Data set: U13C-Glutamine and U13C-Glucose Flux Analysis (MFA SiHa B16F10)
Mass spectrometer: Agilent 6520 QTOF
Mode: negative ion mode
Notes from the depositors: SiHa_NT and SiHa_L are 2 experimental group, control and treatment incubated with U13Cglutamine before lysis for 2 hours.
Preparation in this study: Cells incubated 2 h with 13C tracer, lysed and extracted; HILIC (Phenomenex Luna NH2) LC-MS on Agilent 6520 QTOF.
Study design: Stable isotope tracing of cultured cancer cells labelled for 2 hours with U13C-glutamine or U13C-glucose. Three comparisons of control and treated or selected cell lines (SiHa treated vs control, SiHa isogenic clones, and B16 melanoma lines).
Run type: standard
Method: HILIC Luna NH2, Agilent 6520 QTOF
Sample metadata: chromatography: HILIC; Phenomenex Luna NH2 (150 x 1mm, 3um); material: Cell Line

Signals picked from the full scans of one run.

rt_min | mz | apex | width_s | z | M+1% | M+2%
23.30 | 698.767 | 1.1e3 | 41 | - | - | -
23.30 | 168.967 | 7.8e2 | 13 | - | - | -
23.30 | 603.823 | 7.5e2 | 7 | - | - | -
23.31 | 314.880 | 1.2e3 | 11 | - | - | -
23.31 | 641.784 | 8.5e2 | 50 | - | - | -
23.33 | 551.817 | 1.4e3 | 31 | - | - | -
23.33 | 150.938 | 9.6e2 | 9 | - | - | -
23.35 | 812.749 | 9.7e2 | 65 | - | - | -
23.35 | 261.128 | 8.0e2 | 65 | - | - | -
23.36 | 761.767 | 1.7e3 | 142 | - | - | -
23.36 | 177.036 | 1.0e3 | 10 | - | - | -
23.36 | 320.884 | 9.8e2 | 11 | - | - | -
23.36 | 210.927 | 8.5e2 | 11 | - | - | -
23.36 | 143.108 | 7.3e2 | 32 | - | - | -
23.38 | 726.789 | 1.1e3 | 86 | - | - | -
23.38 | 459.826 | 1.1e3 | 11 | - | - | -
23.38 | 863.743 | 1.0e3 | 226 | - | - | -
23.38 | 254.956 | 9.9e2 | 16 | - | - | -
23.38 | 840.737 | 8.5e2 | 19 | - | - | -
23.40 | 233.045 | 1.4e3 | 14 | - | - | -
23.40 | 195.034 | 1.1e3 | 19 | - | - | -
23.40 | 598.823 | 1.0e3 | 52 | - | - | -
23.40 | 562.828 | 9.3e2 | 7 | - | - | -
23.40 | 418.876 | 7.9e2 | 6 | - | - | -
23.40 | 743.753 | 7.2e2 | 15 | - | - | -
23.41 | 716.760 | 1.4e3 | 232 | - | - | -
23.41 | 613.791 | 8.6e2 | 6 | - | - | -
23.41 | 461.289 | 7.3e2 | 46 | - | - | -
23.43 | 193.054 | 8.7e2 | 24 | - | - | -
23.45 | 275.884 | 1.2e3 | 16 | - | - | -
23.45 | 276.930 | 1.2e3 | 24 | - | - | -
23.45 | 447.271 | 9.2e2 | 7 | - | - | -
23.46 | 195.031 | 1.3e3 | 27 | - | - | -
23.46 | 604.813 | 1.3e3 | 85 | 1 | 58 | -
23.46 | 168.963 | 1.1e3 | 52 | - | - | -
23.46 | 417.876 | 7.9e2 | 37 | - | - | -
23.48 | 210.923 | 7.9e2 | 11 | - | - | -
23.50 | 177.039 | 1.2e3 | 19 | - | - | -
23.50 | 312.983 | 1.2e3 | 33 | - | - | -
23.51 | 544.847 | 1.5e3 | 119 | - | - | -
23.51 | 176.979 | 9.7e2 | 9 | - | - | -
23.53 | 255.235 | 1.1e3 | 15 | - | - | -
23.53 | 820.735 | 8.4e2 | 174 | - | - | -
23.55 | 725.786 | 7.7e2 | 19 | - | - | -
23.56 | 459.832 | 1.2e3 | 24 | - | - | -
23.56 | 491.799 | 1.1e3 | 8 | - | - | -
23.56 | 690.763 | 8.1e2 | 17 | - | - | -
23.56 | 355.857 | 7.2e2 | 9 | - | - | -
23.58 | 351.863 | 8.1e2 | 19 | - | - | -
23.58 | 676.790 | 7.8e2 | 26 | - | - | -
23.60 | 443.874 | 8.0e2 | 7 | - | - | -
23.61 | 275.880 | 1.1e3 | 13 | - | - | -
23.61 | 561.822 | 1.1e3 | 10 | - | - | -
23.61 | 562.828 | 1.0e3 | 29 | - | - | -
23.61 | 295.889 | 9.3e2 | 49 | - | - | -
23.61 | 438.890 | 9.3e2 | 14 | - | - | -
23.61 | 813.746 | 7.9e2 | 53 | 1 | 67 | -
23.63 | 254.907 | 1.5e3 | 12 | - | - | -
23.63 | 624.819 | 1.2e3 | 81 | - | - | -
23.63 | 314.889 | 1.2e3 | 22 | - | - | -
23.63 | 417.869 | 1.0e3 | 8 | - | - | -
23.65 | 742.758 | 1.2e3 | 224 | - | - | -
23.65 | 491.803 | 1.2e3 | 82 | - | - | -
23.65 | 498.853 | 8.2e2 | 19 | - | - | -
23.65 | 690.761 | 7.9e2 | 19 | - | - | -
23.65 | 680.794 | 7.4e2 | 111 | - | - | -
23.66 | 551.815 | 1.3e3 | 19 | - | - | -
23.66 | 233.044 | 1.3e3 | 8 | - | - | -
23.68 | 276.931 | 1.2e3 | 14 | - | - | -
23.68 | 320.887 | 1.0e3 | 12 | - | - | -
23.68 | 340.894 | 9.2e2 | 7 | - | - | -
23.68 | 248.974 | 8.2e2 | 13 | - | - | -
23.68 | 943.719 | 8.0e2 | 123 | - | - | -
23.68 | 212.938 | 7.9e2 | 17 | - | - | -
23.68 | 191.021 | 7.6e2 | 68 | - | - | -
23.70 | 235.107 | 7.4e2 | 12 | - | - | -
23.71 | 285.100 | 9.1e2 | 25 | - | - | -
23.73 | 761.767 | 1.7e3 | 129 | - | - | -
23.73 | 648.807 | 9.3e2 | 16 | - | - | -
23.73 | 193.058 | 7.9e2 | 11 | - | - | -
23.73 | 175.955 | 7.3e2 | 15 | - | - | -
23.75 | 623.822 | 1.8e3 | 169 | - | - | -
23.75 | 597.820 | 1.5e3 | 77 | - | - | -
23.75 | 362.896 | 1.0e3 | 68 | - | - | -
23.76 | 778.775 | 1.2e3 | 109 | - | - | -
23.76 | 576.821 | 9.5e2 | 98 | - | - | -
23.76 | 196.996 | 8.0e2 | 21 | - | - | -
23.76 | 210.923 | 8.0e2 | 13 | - | - | -
23.78 | 521.847 | 1.6e3 | 148 | - | - | -
23.78 | 285.051 | 1.5e3 | 8 | - | - | -
23.78 | 381.905 | 1.2e3 | 100 | - | - | -
23.78 | 561.813 | 1.2e3 | 8 | - | - | -
23.78 | 598.827 | 9.7e2 | 9 | - | - | -
23.78 | 803.770 | 7.9e2 | 55 | - | - | -
23.78 | 157.946 | 7.4e2 | 18 | - | - | -
23.78 | 498.856 | 7.4e2 | 11 | - | - | -
23.78 | 437.970 | 7.4e2 | 133 | - | - | -
23.80 | 581.817 | 1.5e3 | 12 | 1 | 57 | -
23.80 | 422.863 | 8.1e2 | 61 | - | - | -
23.81 | 312.988 | 1.0e3 | 18 | - | - | -
23.81 | 168.963 | 9.6e2 | 9 | - | - | -
23.81 | 210.920 | 8.0e2 | 21 | - | - | -
23.81 | 805.766 | 7.9e2 | 16 | - | - | -
23.83 | 265.004 | 9.5e2 | 85 | - | - | -
23.83 | 562.838 | 9.2e2 | 9 | - | - | -
23.83 | 840.747 | 7.6e2 | 19 | 1 | 63 | -
23.83 | 423.274 | 7.6e2 | 30 | - | - | -
23.85 | 306.077 | 1.6e3 | 78 | - | - | -
23.85 | 475.033 | 1.0e3 | 12 | 1 | 38 | -
23.85 | 417.874 | 9.6e2 | 11 | - | - | -
23.85 | 150.937 | 8.7e2 | 7 | - | - | -
23.85 | 320.891 | 7.9e2 | 6 | - | - | -
23.86 | 561.824 | 1.0e3 | 6 | - | - | -
23.88 | 736.768 | 1.2e3 | 29 | - | - | -
23.88 | 538.807 | 8.7e2 | 46 | - | - | -
23.88 | 603.813 | 8.0e2 | 35 | - | - | -
23.90 | 428.838 | 9.7e2 | 31 | - | - | -
23.90 | 447.273 | 7.3e2 | 15 | - | - | -
23.91 | 265.001 | 9.1e2 | 6 | - | - | -
23.93 | 581.813 | 1.6e3 | 230 | - | - | -
23.93 | 275.880 | 1.4e3 | 32 | - | - | -
23.93 | 438.884 | 1.1e3 | 16 | - | - | -
23.93 | 332.889 | 7.9e2 | 8 | - | - | -
23.93 | 475.299 | 7.8e2 | 15 | - | - | -
23.95 | 762.766 | 1.4e3 | 172 | - | - | -
23.95 | 150.935 | 1.3e3 | 34 | - | - | -
23.95 | 400.861 | 1.2e3 | 9 | - | - | -
23.95 | 491.807 | 1.2e3 | 10 | - | - | -
23.95 | 318.148 | 9.8e2 | 36 | - | - | -
23.95 | 361.191 | 7.4e2 | 23 | - | - | -
23.95 | 648.806 | 7.2e2 | 12 | - | - | -
23.96 | 157.123 | 1.1e3 | 32 | - | - | -
23.98 | 699.797 | 1.7e3 | 211 | - | - | -
23.98 | 478.839 | 1.6e3 | 187 | - | - | -
23.98 | 198.956 | 8.9e2 | 8 | - | - | -
24.00 | 433.292 | 1.2e3 | 9 | - | - | -
24.00 | 208.934 | 1.0e3 | 20 | - | - | -
24.00 | 340.897 | 9.8e2 | 20 | - | - | -
24.00 | 582.811 | 9.3e2 | 44 | - | - | -
24.00 | 354.954 | 8.1e2 | 33 | - | - | -
24.01 | 379.909 | 1.7e3 | 179 | - | - | -
24.01 | 320.888 | 9.8e2 | 21 | - | - | -
24.01 | 743.759 | 8.4e2 | 76 | - | - | -
24.01 | 313.901 | 8.0e2 | 51 | - | - | -
24.03 | 432.263 | 9.7e2 | 32 | - | - | -
24.03 | 555.817 | 8.5e2 | 94 | - | - | -
24.03 | 725.793 | 7.6e2 | 69 | - | - | -
24.03 | 285.095 | 7.4e2 | 14 | - | - | -
24.06 | 362.897 | 1.2e3 | 23 | - | - | -
24.06 | 674.796 | 1.2e3 | 66 | - | - | -
24.06 | 475.035 | 9.3e2 | 12 | - | - | -
24.06 | 334.144 | 8.3e2 | 34 | - | - | -
24.06 | 840.743 | 7.5e2 | 82 | - | - | -
24.08 | 312.986 | 1.2e3 | 11 | - | - | -
24.08 | 192.069 | 1.2e3 | 12 | - | - | -
24.08 | 543.848 | 9.7e2 | 143 | - | - | -
24.10 | 699.792 | 1.4e3 | 11 | - | - | -
24.10 | 212.936 | 8.0e2 | 29 | - | - | -
24.11 | 317.891 | 1.5e3 | 172 | - | - | -
24.11 | 233.044 | 1.2e3 | 14 | - | - | -
24.11 | 562.838 | 1.2e3 | 9 | - | - | -
24.11 | 177.040 | 1.1e3 | 26 | - | - | -
24.13 | 276.929 | 1.1e3 | 26 | - | - | -
24.13 | 416.269 | 9.3e2 | 111 | - | - | -
24.13 | 641.779 | 8.4e2 | 19 | - | - | -
24.13 | 255.233 | 7.4e2 | 16 | - | - | -
24.15 | 459.830 | 1.5e3 | 191 | 1 | 41 | -
24.15 | 276.880 | 1.4e3 | 105 | - | - | -
24.15 | 254.953 | 1.0e3 | 17 | - | - | -
24.15 | 865.740 | 9.0e2 | 145 | - | - | -
24.15 | 475.306 | 7.2e2 | 29 | - | - | -
24.16 | 733.771 | 1.1e3 | 109 | - | - | -
24.16 | 350.910 | 1.0e3 | 13 | - | - | -
24.18 | 447.275 | 8.1e2 | 18 | - | - | -
24.18 | 198.999 | 7.3e2 | 17 | - | - | -
24.21 | 839.744 | 1.1e3 | 75 | - | - | -
24.21 | 698.754 | 9.7e2 | 22 | - | - | -
24.23 | 882.747 | 8.8e2 | 174 | - | - | -
24.23 | 422.864 | 7.7e2 | 7 | - | - | -
24.23 | 270.882 | 7.2e2 | 11 | - | - | -
24.25 | 233.040 | 1.4e3 | 12 | - | - | -
24.25 | 340.897 | 1.0e3 | 6 | - | - | -
24.25 | 702.796 | 9.4e2 | 118 | - | - | -
24.25 | 690.765 | 9.2e2 | 34 | - | - | -
24.25 | 320.883 | 9.0e2 | 8 | - | - | -
24.25 | 374.856 | 8.3e2 | 32 | - | - | -
24.26 | 381.906 | 9.8e2 | 48 | - | - | -
24.28 | 673.776 | 7.8e2 | 49 | - | - | -
24.30 | 812.749 | 1.2e3 | 100 | - | - | -
24.30 | 285.098 | 8.2e2 | 19 | - | - | -
24.30 | 120.035 | 7.4e2 | 31 | - | - | -
24.31 | 319.887 | 1.5e3 | 65 | - | - | -
24.33 | 376.860 | 1.1e3 | 29 | - | - | -
24.35 | 195.911 | 1.8e3 | 8 | - | - | -
24.35 | 433.296 | 1.1e3 | 13 | - | - | -
24.35 | 150.936 | 1.1e3 | 10 | - | - | -
24.35 | 438.885 | 1.0e3 | 30 | - | - | -
24.35 | 787.760 | 8.7e2 | 73 | 1 | 64 | -
24.35 | 718.759 | 8.5e2 | 48 | - | - | -
24.35 | 654.752 | 7.3e2 | 27 | - | - | -
24.36 | 314.878 | 1.4e3 | 14 | - | - | -
24.36 | 521.847 | 1.3e3 | 116 | - | - | -
24.36 | 276.882 | 1.2e3 | 14 | - | - | -
24.36 | 428.842 | 8.6e2 | 13 | - | - | -
24.36 | 295.893 | 7.5e2 | 10 | - | - | -
24.38 | 134.972 | 1.3e3 | 157 | - | - | -
24.38 | 1030.010 | 8.2e2 | 40 | - | - | -
24.40 | 340.892 | 1.2e3 | 14 | - | - | -
24.40 | 674.790 | 1.1e3 | 18 | - | - | -
24.40 | 664.780 | 9.6e2 | 129 | - | - | -
24.40 | 514.942 | 9.2e2 | 10 | - | - | -
24.40 | 717.754 | 7.9e2 | 10 | - | - | -
24.41 | 193.054 | 8.7e2 | 29 | - | - | -
24.41 | 447.271 | 8.3e2 | 41 | - | - | -
24.41 | 503.838 | 8.1e2 | 92 | - | - | -
24.43 | 561.812 | 1.4e3 | 16 | - | - | -
24.43 | 604.809 | 1.1e3 | 6 | - | - | -
24.43 | 168.963 | 1.1e3 | 22 | - | - | -
24.45 | 270.886 | 9.0e2 | 64 | - | - | -
24.45 | 354.950 | 8.3e2 | 10 | - | - | -
24.45 | 484.884 | 7.4e2 | 21 | - | - | -
24.46 | 306.079 | 1.4e3 | 10 | - | - | -
24.46 | 312.983 | 1.1e3 | 17 | - | - | -
24.46 | 598.820 | 1.1e3 | 51 | 1 | 47 | -
24.46 | 538.944 | 8.0e2 | 115 | - | - | -
24.48 | 516.800 | 1.5e3 | 10 | - | - | -
24.48 | 306.075 | 1.1e3 | 9 | - | - | -
24.50 | 195.034 | 1.0e3 | 10 | - | - | -
24.50 | 120.040 | 8.0e2 | 10 | - | - | -
24.50 | 715.763 | 7.4e2 | 30 | - | - | -
24.50 | 727.786 | 7.2e2 | 38 | - | - | -
24.51 | 275.882 | 1.4e3 | 20 | - | - | -
24.51 | 320.889 | 8.5e2 | 17 | - | - | -
24.51 | 150.938 | 7.8e2 | 9 | - | - | -
24.51 | 654.763 | 7.4e2 | 10 | - | - | -
24.53 | 582.816 | 7.9e2 | 22 | - | - | -
24.55 | 514.948 | 1.0e3 | 12 | - | - | -
24.55 | 146.029 | 8.4e2 | 95 | - | - | -
24.55 | 198.997 | 7.7e2 | 9 | - | - | -
24.55 | 392.854 | 7.5e2 | 17 | - | - | -
24.55 | 777.770 | 7.3e2 | 25 | - | - | -
24.56 | 192.071 | 1.0e3 | 22 | - | - | -
24.56 | 175.958 | 8.9e2 | 29 | - | - | -
24.56 | 543.856 | 8.8e2 | 16 | - | - | -
24.58 | 804.769 | 1.2e3 | 63 | - | - | -
24.58 | 690.769 | 8.5e2 | 13 | - | - | -
24.58 | 283.265 | 8.1e2 | 50 | - | - | -
24.60 | 314.884 | 1.2e3 | 13 | - | - | -
24.60 | 233.049 | 1.1e3 | 10 | - | - | -
24.60 | 254.954 | 1.1e3 | 26 | - | - | -
24.60 | 354.952 | 8.5e2 | 12 | - | - | -
24.60 | 235.111 | 7.9e2 | 23 | - | - | -
24.61 | 778.779 | 1.2e3 | 9 | - | - | -
24.61 | 198.955 | 1.2e3 | 22 | - | - | -
24.61 | 320.885 | 8.7e2 | 9 | - | - | -
24.61 | 691.975 | 8.2e2 | 70 | - | - | -
24.63 | 422.862 | 9.5e2 | 23 | - | - | -
24.65 | 275.884 | 1.6e3 | 19 | - | - | -
24.65 | 684.787 | 1.5e3 | 65 | - | - | -
24.65 | 332.885 | 1.0e3 | 48 | - | - | -
24.65 | 192.908 | 9.8e2 | 18 | - | - | -
24.65 | 432.263 | 9.0e2 | 20 | - | - | -
24.66 | 551.817 | 1.5e3 | 54 | - | - | -
24.66 | 340.894 | 1.2e3 | 17 | - | - | -
24.66 | 198.999 | 7.5e2 | 36 | - | - | -
24.68 | 195.032 | 9.6e2 | 7 | - | - | -
24.68 | 428.837 | 8.9e2 | 30 | 1 | 46 | -
24.68 | 794.738 | 7.3e2 | 93 | - | - | -
24.70 | 864.740 | 1.3e3 | 264 | - | - | -
24.70 | 276.884 | 1.3e3 | 8 | - | - | -
24.70 | 319.889 | 1.2e3 | 30 | - | - | -
24.70 | 134.972 | 1.0e3 | 18 | - | - | -
24.70 | 562.828 | 1.0e3 | 30 | - | - | -
24.71 | 312.987 | 1.3e3 | 43 | - | - | -
24.71 | 672.755 | 1.3e3 | 72 | - | - | -
24.71 | 168.966 | 1.1e3 | 23 | - | - | -
24.71 | 659.790 | 1.0e3 | 96 | - | - | -
24.71 | 514.939 | 8.1e2 | 4 | - | - | -
24.73 | 320.890 | 9.6e2 | 9 | - | - | -
24.75 | 492.802 | 1.3e3 | 91 | - | - | -
24.75 | 177.040 | 1.2e3 | 56 | - | - | -
24.76 | 372.965 | 7.4e2 | 27 | - | - | -
24.76 | 443.868 | 7.4e2 | 43 | - | - | -
24.78 | 350.861 | 1.6e3 | 15 | - | - | -
24.78 | 708.777 | 1.3e3 | 109 | - | - | -
24.78 | 254.960 | 8.9e2 | 14 | - | - | -
24.78 | 680.792 | 8.1e2 | 21 | - | - | -
24.78 | 654.746 | 7.4e2 | 11 | - | - | -
24.80 | 735.770 | 1.4e3 | 317 | 1 | 68 | -
24.80 | 762.765 | 1.4e3 | 33 | - | - | -
24.80 | 134.972 | 1.3e3 | 9 | - | - | -
24.80 | 374.849 | 8.5e2 | 12 | - | - | -
24.81 | 195.030 | 9.4e2 | 7 | - | - | -
24.81 | 806.767 | 8.0e2 | 69 | - | - | -
24.83 | 417.874 | 9.8e2 | 34 | - | - | -
24.83 | 210.923 | 9.0e2 | 23 | - | - | -
24.83 | 382.905 | 7.4e2 | 30 | - | - | -
24.85 | 597.820 | 1.4e3 | 84 | - | - | -
24.85 | 598.822 | 1.2e3 | 68 | - | - | -
24.85 | 604.808 | 1.2e3 | 7 | - | - | -
24.85 | 624.821 | 7.8e2 | 53 | - | - | -
24.86 | 255.234 | 9.2e2 | 37 | - | - | -
24.86 | 648.808 | 9.2e2 | 22 | - | - | -
24.86 | 717.754 | 8.9e2 | 11 | - | - | -
24.86 | 582.807 | 7.8e2 | 7 | - | - | -
24.86 | 475.304 | 7.3e2 | 20 | - | - | -
24.88 | 295.889 | 1.0e3 | 24 | - | - | -
24.88 | 803.767 | 9.1e2 | 20 | - | - | -
24.90 | 306.077 | 1.3e3 | 30 | - | - | -
24.91 | 561.815 | 1.2e3 | 40 | - | - | -
24.91 | 373.866 | 7.8e2 | 20 | - | - | -
24.93 | 478.838 | 1.7e3 | 132 | - | - | -
24.93 | 551.816 | 1.4e3 | 16 | - | - | -
24.93 | 544.845 | 1.2e3 | 120 | - | - | -
24.93 | 98.953 | 1.2e3 | 56 | - | - | -
24.93 | 168.966 | 1.0e3 | 20 | - | - | -
24.93 | 195.033 | 9.6e2 | 33 | - | - | -
24.95 | 428.840 | 9.2e2 | 23 | - | - | -
24.95 | 787.758 | 8.9e2 | 121 | - | - | -
24.95 | 330.997 | 8.5e2 | 50 | - | - | -
24.95 | 432.266 | 7.5e2 | 6 | - | - | -
24.96 | 265.005 | 9.9e2 | 38 | - | - | -
24.98 | 276.929 | 1.2e3 | 48 | - | - | -
24.98 | 255.235 | 9.7e2 | 11 | - | - | -
24.98 | 381.907 | 8.7e2 | 7 | - | - | -
24.98 | 865.735 | 7.8e2 | 39 | - | - | -
25.00 | 233.039 | 1.2e3 | 6 | - | - | -
25.01 | 312.984 | 1.4e3 | 33 | - | - | -
25.01 | 285.096 | 1.2e3 | 35 | - | - | -
25.01 | 804.766 | 1.1e3 | 104 | 1 | 71 | -
25.01 | 318.148 | 1.0e3 | 91 | - | - | -
25.01 | 350.907 | 1.0e3 | 6 | - | - | -
25.01 | 641.780 | 8.2e2 | 42 | - | - | -
25.01 | 362.894 | 8.0e2 | 21 | - | - | -
25.03 | 432.261 | 7.4e2 | 15 | - | - | -
25.05 | 138.934 | 1.8e3 | 6 | - | - | -
25.05 | 516.818 | 1.4e3 | 11 | - | - | -
25.05 | 551.822 | 1.3e3 | 14 | - | - | -
25.05 | 134.971 | 1.2e3 | 16 | - | - | -
25.05 | 192.070 | 9.9e2 | 17 | - | - | -
25.05 | 538.803 | 7.4e2 | 6 | - | - | -
25.06 | 400.863 | 1.4e3 | 127 | - | - | -
25.06 | 762.765 | 1.4e3 | 104 | - | - | -
25.06 | 614.784 | 1.2e3 | 135 | 1 | 43 | -
25.06 | 319.885 | 1.2e3 | 7 | - | - | -
25.06 | 192.909 | 1.1e3 | 47 | - | - | -
25.06 | 320.886 | 1.1e3 | 27 | - | - | -
25.06 | 196.993 | 9.8e2 | 31 | - | - | -
25.06 | 286.912 | 9.5e2 | 8 | - | - | -
25.06 | 508.812 | 9.0e2 | 57 | - | - | -
25.06 | 611.789 | 8.0e2 | 58 | - | - | -
25.06 | 813.745 | 7.5e2 | 42 | - | - | -
25.08 | 620.812 | 7.4e2 | 8 | - | - | -
25.10 | 736.767 | 1.0e3 | 42 | - | - | -
25.10 | 285.100 | 9.0e2 | 17 | - | - | -
25.11 | 332.886 | 9.7e2 | 33 | - | - | -
25.13 | 350.913 | 9.8e2 | 5 | - | - | -
25.15 | 581.810 | 1.2e3 | 9 | - | - | -
25.15 | 210.920 | 8.5e2 | 8 | - | - | -
25.15 | 777.772 | 7.9e2 | 62 | - | - | -
25.16 | 334.145 | 8.6e2 | 37 | - | - | -
25.18 | 882.740 | 7.5e2 | 21 | - | - | -
25.20 | 684.787 | 1.1e3 | 37 | - | - | -
25.20 | 654.763 | 8.5e2 | 15 | - | - | -
25.20 | 673.769 | 8.5e2 | 29 | - | - | -
25.23 | 306.077 | 1.5e3 | 105 | - | - | -
25.23 | 659.788 | 8.6e2 | 18 | - | - | -
25.25 | 174.059 | 1.8e3 | 60 | - | - | -
25.25 | 233.043 | 1.5e3 | 25 | - | - | -
25.25 | 177.039 | 1.1e3 | 15 | - | - | -
25.25 | 417.870 | 8.9e2 | 23 | - | - | -
25.26 | 516.814 | 1.5e3 | 13 | - | - | -
25.26 | 317.893 | 1.2e3 | 18 | - | - | -
25.26 | 778.775 | 8.3e2 | 37 | - | - | -
25.28 | 581.814 | 1.7e3 | 117 | - | - | -
25.28 | 285.048 | 1.6e3 | 112 | - | - | -
25.28 | 319.890 | 1.4e3 | 19 | - | - | -
25.28 | 1041.041 | 1.2e3 | 173 | - | - | -
25.28 | 192.070 | 1.1e3 | 85 | - | - | -
25.28 | 674.795 | 1.1e3 | 6 | - | - | -
25.28 | 604.814 | 1.1e3 | 109 | - | - | -
25.28 | 361.191 | 8.9e2 | 21 | - | - | -
25.28 | 543.847 | 8.4e2 | 41 | - | - | -
25.30 | 286.915 | 1.0e3 | 15 | - | - | -
25.30 | 484.880 | 7.6e2 | 13 | - | - | -
25.31 | 716.760 | 1.4e3 | 106 | - | - | -
25.31 | 254.956 | 1.1e3 | 6 | - | - | -
25.31 | 709.780 | 8.1e2 | 35 | - | - | -
25.33 | 314.881 | 1.5e3 | 11 | - | - | -
25.33 | 381.902 | 9.0e2 | 18 | - | - | -
25.33 | 362.893 | 8.3e2 | 11 | - | - | -
25.33 | 654.752 | 8.3e2 | 4 | - | - | -
25.33 | 522.843 | 7.4e2 | 45 | - | - | -
25.36 | 177.042 | 1.4e3 | 8 | - | - | -
25.36 | 195.030 | 1.1e3 | 25 | - | - | -
25.36 | 576.822 | 9.1e2 | 20 | - | - | -
25.36 | 235.111 | 7.6e2 | 13 | - | - | -
25.38 | 350.910 | 1.0e3 | 8 | - | - | -
25.38 | 331.000 | 7.7e2 | 11 | - | - | -
25.38 | 212.937 | 7.4e2 | 29 | - | - | -
